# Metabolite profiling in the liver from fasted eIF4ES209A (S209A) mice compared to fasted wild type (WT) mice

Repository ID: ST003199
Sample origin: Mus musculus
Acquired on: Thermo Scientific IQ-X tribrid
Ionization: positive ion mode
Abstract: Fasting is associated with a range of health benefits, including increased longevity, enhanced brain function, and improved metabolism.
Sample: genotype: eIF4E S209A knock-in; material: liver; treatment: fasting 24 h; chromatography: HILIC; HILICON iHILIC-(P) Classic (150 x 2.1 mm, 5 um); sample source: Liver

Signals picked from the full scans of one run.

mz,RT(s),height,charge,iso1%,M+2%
186.106,441,2.5e6,1,10,-
198.124,441,1.7e6,1,8,-
229.088,441,1.1e6,2,14,-
118.086,441,1.1e6,-,-,-
244.075,441,6.8e5,-,-,-
231.094,441,5.9e5,-,-,-
245.107,441,5.8e5,1,11,-
228.098,441,5.8e5,-,-,-
252.078,441,5.6e5,-,-,-
261.102,441,4.1e5,-,-,-
104.107,442,1.3e6,-,-,-
361.166,444,1.9e6,1,13,5
487.199,445,1.8e6,1,21,-
132.081,445,9.9e5,1,17,57
132.070,445,8.6e5,-,-,-
263.146,445,5.8e5,-,-,-
132.084,445,4.4e5,-,-,-
132.077,447,1.4e8,1,0,-
258.110,447,1.2e8,1,9,1
133.080,447,6.6e6,1,9,-
515.213,447,2.2e6,1,14,-
389.180,447,2.1e6,1,12,2
104.107,447,1.8e6,1,6,-
133.074,447,1.6e6,1,5,-
280.092,447,6.4e5,1,9,-
248.113,447,4.4e5,1,12,-
343.165,447,4.0e5,1,14,-
183.043,447,4.0e5,-,-,-
132.071,448,7.2e5,-,-,-
238.092,448,4.4e5,1,10,-
129.066,451,3.9e6,1,5,-
110.027,451,2.5e6,1,2,4
251.070,451,9.3e5,1,8,-
108.056,451,8.7e5,-,-,-
204.087,451,7.9e5,1,11,-
111.055,451,6.8e5,1,5,-
186.076,451,5.2e5,-,-,-
204.098,451,4.3e5,-,-,-
288.075,453,2.4e7,1,8,4
126.022,453,4.0e6,-,-,-
666.132,453,2.3e6,1,24,6
270.064,453,2.2e6,1,7,-
575.143,453,1.2e6,1,20,9
168.033,453,4.1e5,-,-,-
559.158,454,5.1e5,1,20,5
635.138,456,1.2e6,1,21,7
434.144,456,7.8e5,1,15,-
136.062,457,1.9e6,1,6,-
147.076,459,1.3e8,1,6,1
130.050,459,6.9e7,1,5,1
348.071,459,5.1e7,1,10,2
84.044,459,7.4e6,1,4,-
695.133,459,2.9e6,1,25,6
101.071,459,2.7e6,1,4,-
261.145,460,2.2e7,1,11,1
148.074,460,8.2e5,-,-,-
133.061,460,7.0e5,1,6,-
655.154,462,7.2e5,1,25,-
308.091,463,5.2e7,1,10,4
189.123,463,1.2e6,1,9,-
179.049,463,1.1e6,-,-,-
615.175,463,5.3e5,1,21,9
146.093,465,1.5e6,-,-,-
664.117,467,3.4e7,1,26,6
90.055,467,9.5e6,1,3,-
102.055,467,3.2e6,1,5,-
190.119,467,1.0e6,1,14,-
190.071,467,1.0e6,1,6,-
73.790,467,7.4e5,-,-,-
266.056,467,7.1e5,-,-,-
236.095,467,5.7e5,-,-,-
198.089,467,5.4e5,-,-,-
332.562,467,5.2e5,-,-,-
148.060,469,6.1e7,1,5,1
123.055,469,6.1e6,1,6,-
194.058,469,1.3e6,1,6,-
90.055,470,8.6e6,1,4,-
132.077,470,5.5e6,1,5,7
104.071,472,4.1e6,1,4,-
176.103,472,1.4e6,1,6,-
168.044,472,1.3e6,-,-,-
87.044,472,9.4e5,-,-,-
175.071,472,4.3e5,-,-,-
86.060,474,6.2e5,-,-,-
156.077,477,2.3e7,1,6,-
212.095,477,1.8e7,1,7,4
118.086,477,2.6e6,1,4,-
110.071,477,1.9e6,1,5,-
106.050,477,1.4e6,1,3,-
101.060,477,6.7e5,-,-,-
76.039,477,5.7e5,-,-,-
194.085,477,5.5e5,1,10,-
152.049,478,2.4e6,1,3,4
433.168,478,1.3e6,1,18,7
145.050,478,9.9e5,1,6,-
222.080,480,1.7e7,1,8,4
205.053,480,2.1e6,-,-,-
134.045,481,4.1e6,1,4,-
470.144,481,6.7e5,1,20,5
88.039,481,5.0e5,-,-,-
